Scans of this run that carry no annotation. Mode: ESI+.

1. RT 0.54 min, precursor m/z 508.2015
MZ | Int.
166.087 | 1.00
120.081 | 0.93
167.089 | 0.12
121.085 | 0.12
149.061 | 0.11
347.095 | 0.08
291.095 | 0.07
131.048 | 0.05
171.071 | 0.04
505.235 | 0.04
216.118 | 0.04
337.099 | 0.04

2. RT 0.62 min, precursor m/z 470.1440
MZ | Int.
181.073 | 1.00
417.095 | 0.42
273.052 | 0.27
255.040 | 0.08
467.156 | 0.08
182.074 | 0.07
399.087 | 0.07
138.065 | 0.06
289.124 | 0.06
418.097 | 0.06
435.103 | 0.06
468.157 | 0.04

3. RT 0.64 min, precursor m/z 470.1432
MZ | Int.
181.072 | 1.00
417.095 | 0.45
273.051 | 0.30
255.041 | 0.11
467.154 | 0.10
182.076 | 0.09
138.067 | 0.08
418.099 | 0.07
399.084 | 0.06
289.126 | 0.06
237.029 | 0.04
435.106 | 0.04
293.064 | 0.04
468.162 | 0.04

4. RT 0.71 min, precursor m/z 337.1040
MZ | Int.
181.072 | 1.00
273.054 | 0.21
337.102 | 0.11
138.066 | 0.10
255.038 | 0.10
149.013 | 0.08
182.074 | 0.06
329.078 | 0.06
219.019 | 0.06
237.029 | 0.05
167.022 | 0.05
131.005 | 0.05
311.068 | 0.04

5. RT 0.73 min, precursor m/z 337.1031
MZ | Int.
181.072 | 1.00
273.051 | 0.24
255.041 | 0.15
138.068 | 0.15
337.101 | 0.15
149.012 | 0.13
167.024 | 0.11
329.073 | 0.07
163.061 | 0.07
131.003 | 0.06
237.028 | 0.06
182.075 | 0.05

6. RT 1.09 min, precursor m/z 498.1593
MZ | Int.
498.158 | 1.00
347.092 | 0.19
137.059 | 0.16
174.051 | 0.06

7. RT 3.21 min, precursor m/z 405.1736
MZ | Int.
405.173 | 1.00
323.194 | 0.07
120.080 | 0.05
164.109 | 0.05
172.129 | 0.05
230.138 | 0.04
119.087 | 0.04
177.057 | 0.04

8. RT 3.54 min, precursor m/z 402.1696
MZ | Int.
402.168 | 1.00
250.118 | 0.98
191.070 | 0.46
233.092 | 0.19
251.121 | 0.17
165.055 | 0.10
137.097 | 0.10
151.041 | 0.08
208.097 | 0.07
123.042 | 0.07
175.125 | 0.06
177.130 | 0.06
223.133 | 0.06
147.046 | 0.05
192.074 | 0.05
163.074 | 0.05
112.091 | 0.05
148.114 | 0.05
195.136 | 0.04
179.069 | 0.04
70.067 | 0.04
136.074 | 0.04
173.129 | 0.04
234.097 | 0.04
135.116 | 0.04
145.072 | 0.04
190.088 | 0.04
205.105 | 0.04
159.116 | 0.03
215.082 | 0.03
120.080 | 0.03
129.068 | 0.03

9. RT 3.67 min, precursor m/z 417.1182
MZ | Int.
151.040 | 1.00
163.039 | 0.59
139.038 | 0.53
123.044 | 0.43
285.073 | 0.40
265.071 | 0.39
127.038 | 0.38
303.092 | 0.31
120.083 | 0.18
191.034 | 0.17
177.100 | 0.13
304.090 | 0.12
165.054 | 0.12
205.100 | 0.12
152.040 | 0.11
286.077 | 0.11
116.073 | 0.10
147.047 | 0.07
164.042 | 0.07
193.048 | 0.06
247.060 | 0.06
207.065 | 0.05
215.067 | 0.05

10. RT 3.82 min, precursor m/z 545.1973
MZ | Int.
268.139 | 1.00
399.233 | 0.75
545.198 | 0.67
279.171 | 0.31
286.147 | 0.30
251.116 | 0.25
400.235 | 0.24
353.234 | 0.24
120.081 | 0.23
123.044 | 0.17
397.083 | 0.16
364.194 | 0.16
381.235 | 0.16
543.243 | 0.16
86.099 | 0.16
136.079 | 0.15
433.221 | 0.14
240.144 | 0.14

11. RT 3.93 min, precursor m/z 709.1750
MZ | Int.
515.157 | 1.00
109.029 | 0.64
243.051 | 0.57
127.040 | 0.22
272.104 | 0.20
516.161 | 0.19
381.138 | 0.16
273.111 | 0.13
145.048 | 0.12
353.101 | 0.11
425.088 | 0.11
177.055 | 0.10
280.032 | 0.09
416.088 | 0.09
110.031 | 0.09
285.114 | 0.09
552.143 | 0.09
451.102 | 0.08
151.042 | 0.08
299.055 | 0.07
137.058 | 0.07
244.053 | 0.07
274.120 | 0.06
427.072 | 0.06
325.107 | 0.05
245.079 | 0.05
517.159 | 0.05
380.121 | 0.05
337.108 | 0.05
97.031 | 0.05
469.081 | 0.04
354.110 | 0.04
535.115 | 0.04
437.076 | 0.04
272.052 | 0.04
352.088 | 0.03

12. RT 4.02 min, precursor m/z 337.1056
MZ | Int.
163.040 | 1.00
160.076 | 0.40
337.105 | 0.19
135.044 | 0.16
145.031 | 0.13
120.072 | 0.06
167.024 | 0.06

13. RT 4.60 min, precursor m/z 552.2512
MZ | Int.
279.039 | 1.00
253.195 | 0.64
237.028 | 0.40
398.194 | 0.36
219.018 | 0.27
326.137 | 0.24
261.027 | 0.22
137.060 | 0.21
398.695 | 0.21
254.197 | 0.19
271.208 | 0.18
127.039 | 0.15
145.050 | 0.15
97.030 | 0.14
157.102 | 0.11
85.030 | 0.11
552.255 | 0.11
345.126 | 0.11
531.298 | 0.10
159.120 | 0.10
147.123 | 0.10
489.284 | 0.09
519.263 | 0.09
213.161 | 0.09
317.175 | 0.09
543.246 | 0.09
393.067 | 0.08
161.060 | 0.08
151.042 | 0.08
213.010 | 0.08
347.070 | 0.08
546.258 | 0.08
245.033 | 0.08
283.238 | 0.07
272.210 | 0.07
381.072 | 0.07

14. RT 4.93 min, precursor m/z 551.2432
MZ | Int.
326.138 | 1.00
279.038 | 0.97
397.188 | 0.85
253.196 | 0.70
237.029 | 0.60
368.168 | 0.48
397.690 | 0.41
219.019 | 0.29
388.182 | 0.24
261.030 | 0.23
127.039 | 0.22
368.669 | 0.18
388.684 | 0.18
321.050 | 0.18
145.050 | 0.16
551.244 | 0.16
325.167 | 0.14
271.203 | 0.13
413.307 | 0.13
254.200 | 0.12
201.007 | 0.12
85.029 | 0.11
317.136 | 0.11
184.075 | 0.10
255.039 | 0.10
280.045 | 0.10
395.294 | 0.10
519.261 | 0.09
389.187 | 0.09
159.119 | 0.09
307.156 | 0.09
254.118 | 0.09
316.159 | 0.08
381.160 | 0.08
359.159 | 0.08
405.071 | 0.08

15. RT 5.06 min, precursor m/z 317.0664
MZ | Int.
317.065 | 1.00
302.041 | 0.48
149.060 | 0.44
105.033 | 0.18
153.019 | 0.14
274.048 | 0.13
285.038 | 0.11
229.051 | 0.07
257.046 | 0.07
246.053 | 0.05
303.050 | 0.05
273.046 | 0.05
275.055 | 0.04
245.040 | 0.04
304.050 | 0.04
217.040 | 0.04

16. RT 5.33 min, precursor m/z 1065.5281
MZ | Int.
469.331 | 1.00
441.338 | 0.63
1065.523 | 0.59
451.322 | 0.55
423.326 | 0.47
203.143 | 0.41
470.335 | 0.38
591.372 | 0.30
249.186 | 0.30
133.049 | 0.23
442.342 | 0.23
145.048 | 0.22
433.310 | 0.21
223.169 | 0.21
452.325 | 0.18
573.359 | 0.16
405.318 | 0.15
424.328 | 0.14
259.081 | 0.14
601.370 | 0.10
241.071 | 0.10
127.041 | 0.10
204.146 | 0.10
163.064 | 0.10
592.373 | 0.09
205.159 | 0.09
295.106 | 0.09
267.195 | 0.08
223.058 | 0.08
487.335 | 0.08
406.318 | 0.07
231.139 | 0.07
488.350 | 0.07
185.131 | 0.07
115.040 | 0.07
97.031 | 0.07

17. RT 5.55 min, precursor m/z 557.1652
MZ | Int.
177.055 | 1.00
184.074 | 0.48
169.051 | 0.22
145.029 | 0.20
178.059 | 0.11
104.108 | 0.10
134.061 | 0.04
285.078 | 0.04
170.052 | 0.04
345.095 | 0.03

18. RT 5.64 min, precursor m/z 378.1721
MZ | Int.
134.060 | 1.00
279.040 | 0.41
237.028 | 0.30
257.060 | 0.21
219.021 | 0.16
189.007 | 0.09
106.067 | 0.09
107.085 | 0.07
121.101 | 0.07
280.042 | 0.07
135.062 | 0.06
261.030 | 0.06
116.048 | 0.06
248.056 | 0.05
152.071 | 0.04
116.982 | 0.04
133.100 | 0.04
135.115 | 0.04
201.013 | 0.04
127.040 | 0.04
163.149 | 0.04
255.042 | 0.03

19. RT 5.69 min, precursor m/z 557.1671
MZ | Int.
177.055 | 1.00
134.060 | 0.27
169.049 | 0.26
145.029 | 0.20
152.071 | 0.15
178.059 | 0.12
375.249 | 0.07
499.244 | 0.06
109.027 | 0.05
127.036 | 0.04
184.072 | 0.04
146.986 | 0.04
146.034 | 0.03
285.076 | 0.03

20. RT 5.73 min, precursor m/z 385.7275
MZ | Int.
134.061 | 1.00
152.071 | 0.20
135.065 | 0.11
109.101 | 0.04
149.006 | 0.04

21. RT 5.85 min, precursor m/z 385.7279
MZ | Int.
134.060 | 1.00
152.071 | 0.28
229.109 | 0.15
135.064 | 0.14
230.116 | 0.12
231.125 | 0.12
153.074 | 0.04
121.104 | 0.04
203.181 | 0.03
173.136 | 0.03
161.132 | 0.03
133.103 | 0.03

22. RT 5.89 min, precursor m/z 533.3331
MZ | Int.
184.073 | 1.00
104.108 | 0.16
261.222 | 0.06
125.001 | 0.04
520.338 | 0.04

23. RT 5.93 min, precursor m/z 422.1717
MZ | Int.
263.083 | 1.00
281.091 | 0.37
264.084 | 0.27
309.089 | 0.22
149.010 | 0.11
365.110 | 0.09
131.004 | 0.08
422.174 | 0.07
282.095 | 0.06
167.024 | 0.05
291.083 | 0.04
112.993 | 0.04
206.085 | 0.04
235.090 | 0.04
404.161 | 0.04

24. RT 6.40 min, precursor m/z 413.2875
MZ | Int.
413.288 | 1.00
371.211 | 0.11
353.206 | 0.10
184.076 | 0.07
259.086 | 0.03
104.105 | 0.02
241.076 | 0.02
354.214 | 0.02
271.206 | 0.02

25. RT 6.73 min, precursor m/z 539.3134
MZ | Int.
146.982 | 1.00
337.275 | 0.80
483.249 | 0.67
484.252 | 0.13
338.278 | 0.09
240.100 | 0.08
359.257 | 0.07
86.097 | 0.07
164.994 | 0.06
539.310 | 0.05
104.109 | 0.05
95.087 | 0.04
337.206 | 0.04
473.200 | 0.03
263.238 | 0.03

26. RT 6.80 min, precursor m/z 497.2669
MZ | Int.
457.235 | 1.00
473.198 | 0.77
337.274 | 0.36
458.236 | 0.20
439.225 | 0.20
474.206 | 0.19
337.204 | 0.11
377.268 | 0.09
338.275 | 0.08
455.187 | 0.08
120.967 | 0.07
195.002 | 0.06
246.994 | 0.06
184.072 | 0.06
107.084 | 0.05
176.992 | 0.05
475.203 | 0.05
359.260 | 0.04
314.280 | 0.04
190.969 | 0.04
210.971 | 0.04
456.183 | 0.04
440.222 | 0.04
146.000 | 0.03
313.272 | 0.03
228.982 | 0.03
109.103 | 0.03
417.173 | 0.03

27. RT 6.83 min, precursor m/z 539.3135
MZ | Int.
483.249 | 1.00
104.108 | 0.41
337.274 | 0.17
484.252 | 0.16
146.982 | 0.15
502.329 | 0.12
473.197 | 0.10
539.312 | 0.08
184.074 | 0.06
337.206 | 0.06
86.098 | 0.05
509.777 | 0.05
503.332 | 0.03

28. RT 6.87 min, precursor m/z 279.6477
MZ | Int.
184.075 | 1.00
189.054 | 0.78
133.063 | 0.50
216.979 | 0.49
104.108 | 0.48
136.930 | 0.40
198.968 | 0.38
131.002 | 0.33
112.991 | 0.33
149.012 | 0.32
154.942 | 0.32
172.955 | 0.30
190.966 | 0.25
125.000 | 0.24
139.031 | 0.23
86.098 | 0.20
131.048 | 0.19
180.959 | 0.18
190.056 | 0.16
228.989 | 0.15
188.924 | 0.15
105.071 | 0.14
214.941 | 0.14
246.991 | 0.12
167.025 | 0.11
215.998 | 0.10

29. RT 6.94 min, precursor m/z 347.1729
MZ | Int.
311.067 | 1.00
149.013 | 0.96
156.036 | 0.93
131.002 | 0.74
293.055 | 0.55
331.217 | 0.52
167.024 | 0.49
191.024 | 0.40
347.172 | 0.30
177.007 | 0.29
147.031 | 0.25
313.207 | 0.24
203.023 | 0.23
228.057 | 0.23
158.998 | 0.19
217.037 | 0.18
128.023 | 0.17
227.022 | 0.17
98.975 | 0.16
275.153 | 0.15
266.144 | 0.14
209.035 | 0.13
219.020 | 0.13
233.035 | 0.12
221.033 | 0.12
189.007 | 0.11
170.998 | 0.11
237.029 | 0.11
237.063 | 0.09
182.035 | 0.09
161.014 | 0.09
235.054 | 0.08
97.030 | 0.08
142.999 | 0.08
116.985 | 0.07
201.008 | 0.07

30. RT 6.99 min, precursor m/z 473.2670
MZ | Int.
433.233 | 1.00
313.275 | 0.52
449.200 | 0.19
467.204 | 0.19
308.946 | 0.19
434.236 | 0.16
163.040 | 0.15
195.004 | 0.11
415.222 | 0.11
314.281 | 0.08
364.971 | 0.08
228.977 | 0.08
468.209 | 0.06
190.963 | 0.06
172.952 | 0.06
450.196 | 0.06
326.960 | 0.05
290.934 | 0.05
353.272 | 0.04
246.990 | 0.04
393.167 | 0.04
270.927 | 0.04
120.967 | 0.04
176.993 | 0.03
411.185 | 0.03

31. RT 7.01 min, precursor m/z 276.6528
MZ | Int.
184.073 | 1.00
198.967 | 0.66
104.108 | 0.64
167.087 | 0.60
216.980 | 0.36
154.942 | 0.28
178.076 | 0.26
195.082 | 0.25
190.962 | 0.25
223.080 | 0.25
180.957 | 0.23
149.013 | 0.22
228.983 | 0.20
86.099 | 0.19
112.992 | 0.18
139.031 | 0.17
124.999 | 0.16
136.931 | 0.16
172.950 | 0.14
130.999 | 0.14
185.080 | 0.13
162.946 | 0.12
210.969 | 0.12

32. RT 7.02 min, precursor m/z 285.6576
MZ | Int.
184.073 | 1.00
104.108 | 0.52
216.979 | 0.43
190.963 | 0.33
149.012 | 0.26
228.980 | 0.24
131.001 | 0.23
180.960 | 0.23
198.970 | 0.22
154.942 | 0.22
136.932 | 0.21
210.969 | 0.20
172.953 | 0.17
124.999 | 0.15
162.946 | 0.13
112.991 | 0.13
163.017 | 0.12
139.033 | 0.12
86.098 | 0.11
167.045 | 0.08
118.920 | 0.08
246.990 | 0.07
201.055 | 0.06
158.040 | 0.06
254.998 | 0.06
244.028 | 0.05
167.023 | 0.05
217.988 | 0.05

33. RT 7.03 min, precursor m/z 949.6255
MZ | Int.
496.341 | 1.00
497.343 | 0.29
184.074 | 0.13
104.108 | 0.06
498.344 | 0.05
478.329 | 0.04

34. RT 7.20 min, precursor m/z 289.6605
MZ | Int.
184.073 | 1.00
256.007 | 0.50
216.979 | 0.36
104.107 | 0.32
112.993 | 0.31
86.098 | 0.28
214.939 | 0.28
125.001 | 0.22
228.980 | 0.22
274.012 | 0.22
149.013 | 0.18
172.954 | 0.17
232.953 | 0.17
237.992 | 0.15
167.022 | 0.15
131.000 | 0.13
196.930 | 0.13
154.940 | 0.11
198.969 | 0.10
180.958 | 0.09
252.958 | 0.09
270.971 | 0.09
139.030 | 0.09
136.930 | 0.08
254.993 | 0.08

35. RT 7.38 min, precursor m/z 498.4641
MZ | Int.
184.073 | 1.00
498.463 | 0.66
156.139 | 0.64
104.108 | 0.21
496.345 | 0.14
157.142 | 0.09
86.099 | 0.07
478.327 | 0.07
355.283 | 0.06
313.276 | 0.06
125.001 | 0.06
481.446 | 0.05
353.192 | 0.05
326.309 | 0.04
185.077 | 0.04
184.031 | 0.04
495.305 | 0.04

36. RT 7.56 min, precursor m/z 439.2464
MZ | Int.
337.179 | 1.00
439.247 | 0.58
339.291 | 0.24
338.181 | 0.24
140.069 | 0.14
355.190 | 0.08
340.291 | 0.06
155.009 | 0.06
353.202 | 0.05
107.083 | 0.03
265.251 | 0.03

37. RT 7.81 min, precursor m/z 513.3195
MZ | Int.
341.306 | 1.00
342.309 | 0.29
358.163 | 0.11
155.011 | 0.11
173.020 | 0.07
98.984 | 0.05
358.664 | 0.05
170.155 | 0.05
343.317 | 0.03
109.102 | 0.03

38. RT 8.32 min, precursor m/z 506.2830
MZ | Int.
184.170 | 1.00
310.312 | 0.24
170.156 | 0.11
351.177 | 0.11
182.153 | 0.08
311.069 | 0.08
427.341 | 0.06
185.177 | 0.06
358.161 | 0.06
256.264 | 0.06
492.489 | 0.06
463.322 | 0.05
353.197 | 0.05
367.373 | 0.05
337.208 | 0.05
493.480 | 0.05
184.073 | 0.05
503.298 | 0.05
384.405 | 0.04

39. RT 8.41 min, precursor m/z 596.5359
MZ | Int.
596.539 | 1.00
200.164 | 0.41
578.525 | 0.10
198.151 | 0.09
579.525 | 0.05
180.136 | 0.04
141.091 | 0.04
182.154 | 0.04
201.169 | 0.04
380.350 | 0.04
181.147 | 0.03
271.207 | 0.03
382.363 | 0.03
594.518 | 0.03

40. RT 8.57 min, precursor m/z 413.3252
MZ | Int.
413.325 | 1.00
337.206 | 0.12
338.208 | 0.05

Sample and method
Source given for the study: food metagenome
Mass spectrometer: maXis
Material: food
Method: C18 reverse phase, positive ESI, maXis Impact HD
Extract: ethanol-water
Title: GFOP - Food - Plate1-26;28
